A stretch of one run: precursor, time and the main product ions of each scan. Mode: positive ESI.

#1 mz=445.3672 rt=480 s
97.1064,10.19%
107.0793,9.84%
115.0734,9.49%
136.1234,12.83%
147.0968,10.02%
149.1316,9.31%
173.0909,10.02%
173.1285,11.60%
174.1322,9.31%
175.1467,10.55%
177.1570,8.26%
185.1366,12.13%
201.1136,9.84%
203.1420,8.26%
207.1976,13.00%
221.1619,12.83%
227.1336,9.14%
246.1859,10.89%
260.0431,9.31%
270.2090,8.26%
273.2619,12.66%
277.8394,9.31%
286.2123,9.84%
325.1232,8.09%
399.3534,13.71%
400.2080,12.48%
400.3456,9.14%
407.3257,12.66%
425.3291,12.83%
427.2805,10.02%
427.3303,10.55%
427.3619,11.07%
429.3632,20.74%
443.1572,8.61%
443.3152,37.60%
445.3605,100.00%

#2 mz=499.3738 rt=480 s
111.0661,8.30%
139.1046,14.32%
164.0854,11.62%
167.1212,11.41%
183.0313,8.92%
195.0672,6.43%
211.0287,8.92%
215.1821,10.58%
226.1750,3.74%
253.0622,7.26%
255.1326,8.09%
257.0213,17.64%
319.2719,7.68%
333.2525,5.40%
342.2365,11.00%
369.1540,6.02%
371.2177,14.53%
381.2390,11.21%
381.2753,8.92%
413.3292,9.34%
437.3246,9.34%
439.3228,22.83%
447.3364,4.77%
455.3253,11.21%
481.3823,4.77%
483.3785,5.40%
497.3585,73.44%
497.4312,4.98%
499.3715,100.00%

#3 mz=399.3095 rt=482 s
127.1052,5.40%
135.1112,11.04%
161.0992,11.49%
171.1079,10.14%
173.1384,20.04%
181.1153,3.83%
187.1407,9.23%
190.9916,7.21%
193.1372,6.98%
193.1889,11.71%
199.1445,9.69%
207.1504,12.61%
227.1680,5.40%
229.1378,11.49%
256.1776,9.01%
257.2218,9.69%
300.2122,9.46%
309.2496,5.86%
313.1902,11.26%
361.3488,8.33%
362.2460,10.14%
363.2974,7.43%
379.2722,10.81%
380.3695,6.30%
380.3991,7.43%
397.2408,8.33%
397.2779,6.53%
397.3300,12.61%
399.3104,100.00%

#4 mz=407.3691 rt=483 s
109.0884,10.84%
119.0822,13.55%
135.1215,14.53%
149.1314,20.20%
161.1007,14.04%
165.1365,12.07%
173.1355,19.70%
174.1323,10.10%
177.1573,11.33%
183.1130,9.85%
185.1266,10.10%
187.1253,11.33%
189.1636,12.32%
196.1224,10.35%
199.1452,10.59%
201.1689,11.82%
225.1361,9.85%
229.1923,12.07%
239.1634,12.07%
241.2028,11.33%
242.2048,14.53%
255.2224,11.58%
271.2559,16.02%
273.2624,11.33%
283.2372,10.59%
285.2534,14.04%
309.2050,11.33%
309.2475,10.59%
312.2582,10.35%
323.2331,12.81%
337.2785,10.84%
367.3419,11.58%
371.2945,13.55%
387.3360,10.84%
391.3362,11.82%
407.3676,100.00%

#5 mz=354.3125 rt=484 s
131.0461,45.80%
133.0854,71.04%
133.1077,24.30%
222.0512,46.73%
233.2255,39.26%
236.8732,40.19%
285.2480,28.98%
311.1899,68.21%
311.2812,42.99%
313.2932,50.49%
325.2909,49.54%
330.8775,25.24%
331.2834,36.45%
331.3148,52.34%
332.3076,42.07%
333.2927,41.11%
337.2928,32.71%
349.3089,56.05%
354.3175,100.00%

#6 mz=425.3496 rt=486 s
89.0486,19.35%
95.0888,25.59%
97.1028,30.18%
121.0999,19.68%
135.1119,26.56%
137.1233,17.70%
145.1030,19.02%
149.1481,20.98%
153.0491,21.31%
161.1288,33.76%
163.9834,17.05%
171.0938,23.61%
173.1195,21.97%
177.1588,27.54%
180.9915,20.98%
201.1543,17.70%
205.1955,24.58%
223.1318,19.35%
239.1956,19.68%
239.2404,25.90%
255.0368,21.31%
257.2238,22.62%
258.2291,21.31%
269.2414,17.70%
271.2431,21.97%
285.2444,26.88%
294.1203,18.69%
311.1316,36.72%
324.2719,17.70%
331.2892,18.03%
365.1451,18.03%
378.3003,19.02%
407.3829,29.17%
423.2699,17.70%
423.3534,21.64%
425.3474,100.00%

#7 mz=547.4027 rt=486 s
135.0769,19.92%
179.1522,24.90%
189.1212,21.58%
191.1249,26.56%
191.1454,18.26%
194.1447,27.39%
195.1202,32.79%
207.0786,47.73%
207.0990,100.00%
211.0157,18.26%
221.1074,29.05%
233.2270,30.71%
235.1320,34.03%
250.1442,18.26%
251.1659,34.45%
253.1403,20.34%
267.1857,19.09%
279.1974,19.92%
282.0927,23.66%
282.1358,38.60%
295.1402,22.00%
319.2229,21.17%
337.2340,26.98%
363.2792,19.09%
379.2031,20.34%
379.2475,19.09%
380.2188,21.58%
393.2570,29.47%
397.1648,21.17%
432.3408,19.51%
452.3303,25.32%
526.4774,22.41%
527.4625,28.22%
532.4175,22.00%
545.3802,61.43%
545.4099,43.58%

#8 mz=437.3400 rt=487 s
95.0870,12.08%
107.0890,6.71%
137.0939,14.77%
151.1160,11.41%
190.1759,15.10%
197.1329,11.41%
219.2187,11.07%
220.1795,6.38%
235.1602,18.12%
237.1246,12.08%
242.2871,17.44%
251.1312,13.09%
253.2019,17.11%
267.1289,21.47%
289.3441,14.10%
299.1897,14.43%
302.9619,16.44%
304.2728,11.41%
324.2505,11.41%
366.1531,13.43%
389.3404,13.09%
395.2901,11.41%
401.3410,18.79%
417.3780,7.05%
419.3287,6.04%
435.2599,20.47%
435.3279,12.76%
437.3387,100.00%

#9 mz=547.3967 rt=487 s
99.0501,10.54%
108.0577,15.16%
164.1194,11.31%
175.1556,10.80%
191.1472,17.99%
205.1506,10.54%
207.1009,100.00%
208.1013,35.99%
213.1033,13.62%
235.1335,12.08%
249.1737,10.03%
251.1471,20.83%
252.1737,9.25%
265.1335,12.60%
277.2203,9.77%
282.1394,27.51%
283.1447,9.77%
325.1205,16.20%
337.2241,16.71%
338.2451,11.57%
355.2722,9.51%
363.2635,12.34%
363.2887,12.34%
365.2569,15.43%
377.3268,10.03%
378.2344,9.51%
379.2413,13.37%
392.3139,10.28%
412.3146,11.31%
442.3653,15.43%
510.4589,10.03%
528.4201,12.08%
531.0725,13.62%
531.3670,9.51%
545.3379,22.88%
545.4044,16.71%

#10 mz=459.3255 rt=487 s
95.0893,35.89%
109.0998,21.36%
149.1009,22.64%
163.0996,25.63%
163.1540,24.35%
165.0771,21.79%
178.1011,23.93%
179.1029,21.79%
181.1033,25.22%
187.1524,34.18%
203.1788,20.51%
215.1641,21.36%
217.1151,27.34%
219.1368,23.50%
221.1555,23.50%
249.1709,24.35%
251.1844,25.22%
285.2381,26.07%
287.1944,22.64%
293.2274,21.79%
309.2947,20.94%
319.1674,22.64%
331.2712,26.07%
351.2197,22.22%
401.3107,24.78%
401.3530,21.79%
411.3387,33.33%
411.3710,41.02%
412.3828,24.78%
439.3469,88.48%
440.3447,39.31%
441.3427,32.06%
442.3804,35.47%
444.2985,25.63%
457.2964,54.69%
457.3632,100.00%

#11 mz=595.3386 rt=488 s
89.0600,58.36%
111.0473,66.68%
121.1058,52.40%
134.0922,98.87%
177.0921,63.12%
179.1728,65.51%
191.1674,84.55%
193.1266,45.24%
198.1248,42.88%
221.1241,38.12%
225.1176,67.88%
229.1529,57.16%
247.1966,50.00%
249.1936,60.72%
256.9893,71.44%
261.1319,59.55%
275.1650,40.48%
283.1731,40.48%
297.2203,59.55%
297.2562,46.44%
319.3063,52.40%
322.2078,42.88%
348.3212,42.88%
408.3569,46.44%
412.3770,45.24%
413.3265,60.72%
438.3277,41.68%
449.2997,39.31%
455.2479,59.55%
459.3690,40.48%
539.2809,100.00%
541.4458,39.31%
575.4413,48.83%
578.4147,42.88%
579.3277,44.07%
593.4539,94.07%

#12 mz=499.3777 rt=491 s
125.1213,40.63%
175.1464,47.91%
189.1709,65.61%
191.0807,48.94%
195.1142,68.71%
206.1275,37.51%
213.1554,37.51%
221.1572,31.25%
227.1886,54.15%
249.1387,33.32%
261.1075,34.35%
271.2599,35.42%
284.1465,43.75%
286.2171,45.81%
293.1606,51.03%
302.2354,34.35%
311.2509,45.81%
331.2455,22.91%
334.2000,31.25%
339.2275,20.83%
341.2588,37.51%
348.2576,56.25%
355.2491,23.95%
371.1973,46.88%
397.3779,34.35%
399.2448,76.05%
458.3127,13.54%
459.1932,25.00%
483.3354,43.75%
496.3687,41.66%
497.3408,100.00%
497.4530,44.78%
497.4911,37.51%

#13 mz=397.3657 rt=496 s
91.0578,37.39%
105.0744,26.77%
107.0878,18.18%
125.0624,20.20%
125.1274,27.27%
135.0906,42.43%
135.1051,25.25%
136.1189,27.27%
137.1348,28.29%
138.1423,25.25%
139.1478,24.25%
147.1185,20.71%
149.1326,28.29%
161.0848,19.70%
161.1344,34.86%
163.1461,24.25%
173.1172,17.68%
175.0954,34.36%
175.1462,20.20%
201.1634,32.84%
203.1557,20.20%
203.1797,20.71%
215.1760,42.43%
217.1977,45.96%
219.2153,23.73%
233.2194,31.32%
243.2114,100.00%
247.2011,22.73%
257.2273,36.36%
258.2332,27.27%
264.2491,24.25%
287.2713,26.27%
299.2732,18.18%
315.2985,23.23%
379.3313,23.23%
395.3635,35.36%

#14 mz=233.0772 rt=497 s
232.1165,9.31%
232.1779,7.10%
233.0431,21.66%
233.0815,100.00%

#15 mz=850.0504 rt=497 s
106.9922,21.58%
135.1082,14.89%
147.1071,14.28%
149.0451,12.46%
179.1374,16.11%
184.0486,15.81%
191.0701,13.38%
270.2063,29.79%
297.9258,25.22%
299.9084,19.75%
319.1144,11.55%
323.1670,11.85%
325.2336,19.46%
343.2237,15.20%
345.9824,13.67%
359.9382,13.38%
383.2418,15.81%
383.3509,16.11%
431.8833,22.50%
471.9422,12.77%
471.9605,19.15%
481.0694,11.85%
537.4174,18.54%
643.4161,12.46%
655.8552,13.67%
655.9888,17.63%
675.9727,23.10%
807.7622,18.54%
807.8314,17.63%
807.9075,23.40%
808.0072,100.00%
808.9925,11.55%
810.5196,12.16%
847.4313,13.38%
847.5844,23.71%
850.0561,13.67%

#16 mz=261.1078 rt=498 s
174.1471,4.11%
261.1074,100.00%

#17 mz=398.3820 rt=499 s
85.1015,30.81%
86.0894,46.51%
93.0723,42.12%
107.0839,33.95%
113.1263,44.02%
132.0830,33.32%
133.1023,24.52%
137.1348,34.58%
147.1159,53.45%
151.1517,61.63%
161.1340,21.38%
175.1404,30.81%
176.1547,45.91%
189.1530,6.91%
189.1732,29.55%
193.1698,33.32%
201.1583,28.92%
217.1605,23.25%
243.1726,11.94%
243.2019,58.47%
257.1316,32.06%
257.2213,57.84%
259.1445,22.64%
261.2562,19.48%
263.2090,22.64%
275.2816,15.72%
289.1402,40.23%
303.1718,11.32%
315.3040,79.87%
330.7272,21.38%
340.2912,22.01%
352.3900,27.04%
371.1515,17.61%
379.3117,26.41%
380.3105,30.18%
396.3692,100.00%

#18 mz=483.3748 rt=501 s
123.1202,2.59%
182.1474,2.41%
195.1263,3.64%
199.1340,3.46%
199.1608,2.66%
205.0500,2.47%
222.2479,1.54%
228.1799,3.40%
237.2347,3.46%
241.1064,1.98%
250.2623,2.29%
299.2687,2.41%
307.1688,4.26%
325.2617,1.11%
381.2059,0.99%
396.2860,2.47%
431.4220,2.10%
441.3370,2.53%
445.3254,1.48%
465.3899,2.59%
466.3791,1.67%
481.3598,16.80%
483.3804,100.00%

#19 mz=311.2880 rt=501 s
100.0757,61.72%
109.1029,56.40%
139.1074,58.50%
149.0880,54.25%
172.1725,41.48%
176.1053,55.32%
238.2278,62.74%
275.2719,36.18%
277.2095,22.34%
293.2874,42.55%
295.1379,61.72%
295.2018,100.00%

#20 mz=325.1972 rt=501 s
109.0975,11.91%
165.1589,17.37%
233.1409,16.13%
265.2645,12.90%
267.2002,12.90%
269.2612,21.84%
270.2173,9.92%
305.3397,11.91%
325.1955,100.00%

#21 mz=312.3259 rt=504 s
100.0546,30.74%
126.1102,34.25%
147.1056,15.95%
185.0838,13.23%
201.1053,22.18%
279.2405,12.45%
280.2571,19.07%
297.2401,8.56%
310.3072,5.84%
312.3297,100.00%

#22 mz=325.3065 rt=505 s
99.1192,24.24%
105.0746,65.14%
123.1178,33.33%
168.0557,63.62%
175.1219,84.83%
189.1431,59.11%
231.1790,25.75%
241.1935,100.00%
243.0444,57.56%
244.0171,81.78%

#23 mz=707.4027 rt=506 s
98.1039,9.79%
101.0875,8.39%
102.1025,10.35%
108.0844,9.93%
115.0678,12.45%
117.0856,15.38%
175.1286,12.87%
233.1846,17.20%
245.0141,9.93%
251.0108,15.10%
273.1314,8.95%
278.9775,8.39%
287.0268,22.38%
297.0157,36.50%
298.0261,8.67%
315.0239,20.00%
316.0377,23.50%
333.0457,11.89%
365.0740,8.39%
365.1409,23.91%
387.2593,9.79%
397.2618,8.81%
478.2464,8.67%
505.2136,9.09%
544.5001,11.75%
577.2574,9.51%
579.2654,11.19%
613.3374,13.56%
614.2338,9.65%
615.3035,9.51%
631.3356,8.67%
647.4958,9.65%
653.3243,8.67%
704.5146,9.65%
705.4576,13.28%
707.4055,100.00%

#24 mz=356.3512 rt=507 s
92.0591,4.26%
97.1009,11.14%
111.1233,6.60%
114.0910,7.15%
153.1225,4.68%
209.2118,2.34%
212.1897,12.10%
222.0500,4.40%
275.0321,3.30%
303.3103,5.64%
304.3081,4.54%
311.3126,5.23%
338.2746,4.40%
354.2392,1.79%
356.3468,100.00%

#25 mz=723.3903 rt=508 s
95.0538,8.64%
113.0988,4.87%
149.0593,5.88%
163.1236,9.56%
176.1346,4.87%
234.1487,5.88%
244.1394,6.62%
262.2467,6.52%
283.2318,5.61%
287.0301,5.15%
332.1856,5.05%
337.0984,7.54%
350.2733,6.71%
357.2376,5.79%
363.1360,6.43%
411.3526,5.51%
421.1848,5.24%
423.2288,5.33%
438.2147,5.05%
453.1405,5.42%
465.2148,5.33%
466.1982,5.70%
499.1425,8.83%
555.1877,6.89%
611.2848,10.11%
612.2350,5.15%
667.2722,7.72%
667.3420,17.47%
668.3445,9.19%
671.3845,6.71%
705.4834,6.25%
720.4036,5.79%
721.3804,9.38%
721.4485,6.34%
721.5529,9.19%
723.3900,100.00%

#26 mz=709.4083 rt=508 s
115.0744,20.98%
132.0993,20.98%
141.1535,22.10%
163.0748,16.48%
217.0950,24.35%
228.1472,19.47%
239.1702,19.47%
243.0342,24.71%
253.1223,18.73%
307.2225,32.21%
307.2548,16.86%
316.0475,25.84%
329.1797,19.85%
359.2222,16.86%
365.0984,23.23%
365.1378,47.56%
366.1218,37.83%
367.0857,20.23%
372.2437,21.36%
419.1858,16.86%
425.2793,17.24%
445.3108,16.10%
465.1321,19.85%
474.3730,16.10%
483.3672,19.11%
505.3199,20.98%
518.3533,18.73%
574.4410,23.97%
579.2773,25.10%
653.3478,21.72%
676.4194,17.24%
706.3514,21.72%
707.3970,100.00%
707.4855,43.44%
707.5363,44.58%
707.5954,24.71%

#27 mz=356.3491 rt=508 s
109.0387,22.75%
193.0975,26.77%
217.1478,28.12%
218.0833,22.32%
354.2584,13.83%
356.3480,100.00%

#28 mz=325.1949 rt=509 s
131.1078,26.61%
164.1073,18.43%
206.1606,12.96%
213.0536,15.36%
213.1630,19.12%
236.9567,4.78%
322.1468,5.46%
323.2508,12.29%
325.1963,100.00%

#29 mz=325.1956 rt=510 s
325.1990,100.00%
325.2520,14.50%

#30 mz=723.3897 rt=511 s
181.1027,9.20%
191.1317,9.69%
227.1218,8.96%
228.1119,9.08%
231.1303,7.36%
312.2274,6.13%
319.1668,8.59%
321.1683,7.98%
323.1895,6.50%
337.1585,5.89%
366.1691,7.48%
396.3792,7.36%
397.3135,5.77%
397.3795,7.24%
398.2031,6.63%
410.1647,6.01%
411.3489,8.83%
427.3081,8.34%
465.2024,6.26%
467.2738,8.59%
469.3736,6.13%
498.2864,9.81%
521.2592,7.60%
537.2013,5.64%
555.2044,5.89%
556.2017,8.22%
577.3417,7.86%
611.2806,11.04%
612.2543,7.73%
651.9259,8.59%
663.3537,6.63%
667.1772,9.33%
667.2697,6.01%
721.4166,5.77%
721.5261,16.93%
723.3929,100.00%

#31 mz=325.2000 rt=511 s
125.0789,22.31%
156.9920,24.35%
169.1097,20.00%
181.1226,16.52%
186.1949,10.14%
211.0789,12.76%
218.1184,9.56%
247.1528,7.54%
267.1098,9.86%
285.2716,14.78%
323.3131,11.30%
325.1971,100.00%

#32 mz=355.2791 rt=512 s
95.0749,29.81%
149.1250,21.56%
183.0846,33.94%
186.0987,16.97%
201.1056,33.94%
227.1603,19.26%
268.2600,27.98%
271.2049,14.22%
312.3493,19.26%
339.2442,17.90%
353.2375,16.97%
353.2824,33.50%
355.2790,100.00%

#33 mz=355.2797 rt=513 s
163.1470,14.44%
215.1322,4.20%
294.3195,11.02%
303.2855,10.24%
355.2744,100.00%

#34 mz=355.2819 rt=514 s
89.0640,58.49%
195.1240,100.00%
321.3212,94.36%
335.2877,90.60%
353.2888,81.14%

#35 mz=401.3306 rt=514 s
95.0922,19.30%
107.0732,12.36%
109.0802,20.07%
109.1036,33.59%
123.1065,26.25%
135.1149,48.26%
163.0808,25.09%
191.1869,4.25%
199.0798,19.69%
199.1406,15.06%
205.1833,18.53%
207.2076,13.12%
222.1511,18.53%
227.1760,16.22%
231.1704,15.83%
271.2324,20.46%
274.2736,31.66%
275.2709,35.13%
276.2648,14.67%
315.3035,20.07%
365.3503,20.46%
381.3006,14.28%
381.3485,40.92%
382.3538,11.58%
383.3303,13.90%
384.2967,11.20%
384.3491,13.90%
399.2387,11.97%
399.3052,100.00%
399.3541,30.12%

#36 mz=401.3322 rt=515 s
137.1289,22.40%
149.0994,13.21%
163.0332,14.80%
357.2868,18.81%
365.2320,28.01%
366.2820,21.21%
383.3998,14.40%
384.3815,12.40%
399.3083,100.00%

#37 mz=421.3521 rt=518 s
95.9212,13.84%
97.0285,20.62%
141.1595,19.38%
153.0877,15.38%
161.0557,13.23%
162.0849,14.77%
175.1416,12.30%
180.9881,29.22%
185.1013,11.08%
205.1992,15.38%
217.1612,17.24%
233.2005,9.23%
237.0413,13.23%
294.1559,5.85%
311.1114,5.54%
339.3117,13.23%
359.3151,10.46%
367.1859,6.77%
376.0924,13.84%
386.3199,11.38%
402.3315,12.30%
403.3509,11.38%
419.2180,7.69%
421.3574,100.00%

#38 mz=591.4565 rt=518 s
121.1095,35.54%
157.1096,22.38%
175.1301,32.25%
205.1537,30.27%
221.1152,40.12%
224.1155,29.61%
239.1184,37.52%
242.1641,30.93%
249.1383,51.98%
261.2213,30.93%
263.1661,33.55%
279.0728,31.59%
294.0768,36.86%
294.1738,23.04%
300.2370,42.11%
309.3013,25.00%
310.2924,28.30%
313.2162,25.66%
327.2686,22.38%
333.1873,32.25%
335.1218,21.71%
335.2153,80.25%
336.1922,23.70%
336.2199,39.48%
337.0935,22.38%
344.1850,33.55%
389.3297,29.61%
412.3858,42.11%
456.3732,36.86%
483.3013,28.95%
513.3851,25.00%
528.5060,26.98%
573.5750,37.52%
588.4934,34.88%
589.3867,57.27%
589.4286,100.00%

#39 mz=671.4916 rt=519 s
99.0906,6.52%
101.0716,6.52%
108.0905,10.03%
109.1023,8.52%
117.0946,16.80%
149.1301,6.02%
159.0986,6.27%
189.1137,7.02%
210.0873,9.90%
221.1301,7.52%
235.0763,6.14%
275.2282,7.52%
279.1516,8.52%
284.1740,6.27%
293.2315,8.40%
303.2091,6.14%
317.2228,7.14%
322.2446,6.27%
365.1250,7.39%
370.2647,7.52%
389.2545,9.02%
389.3101,6.02%
395.2351,5.64%
408.3139,5.89%
416.3237,6.14%
417.1989,9.15%
420.9869,5.64%
430.2833,7.27%
486.3340,6.39%
558.3688,6.77%
613.4515,6.14%
668.3777,6.14%
668.4926,6.39%
669.4622,6.64%
669.5140,11.53%
671.4865,100.00%

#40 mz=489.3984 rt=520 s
95.0880,37.74%
207.1435,23.91%
213.1561,46.55%
233.1503,50.32%
234.1525,30.82%
235.1633,30.18%
236.1577,21.38%
245.1384,25.16%
278.1779,25.79%
286.1895,30.82%
329.2412,25.79%
331.2435,20.13%
375.1381,25.79%
426.3875,23.91%
429.3618,39.00%
432.1965,8.81%
448.3172,47.19%
451.2623,20.13%
487.1924,23.28%
487.3579,100.00%

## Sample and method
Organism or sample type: Homo sapiens
Instrument: maXis
Clinical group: deceased
Extract: 80% methanol
Material: skin swab
Treatment: decomposition of donor body outdoors
Method: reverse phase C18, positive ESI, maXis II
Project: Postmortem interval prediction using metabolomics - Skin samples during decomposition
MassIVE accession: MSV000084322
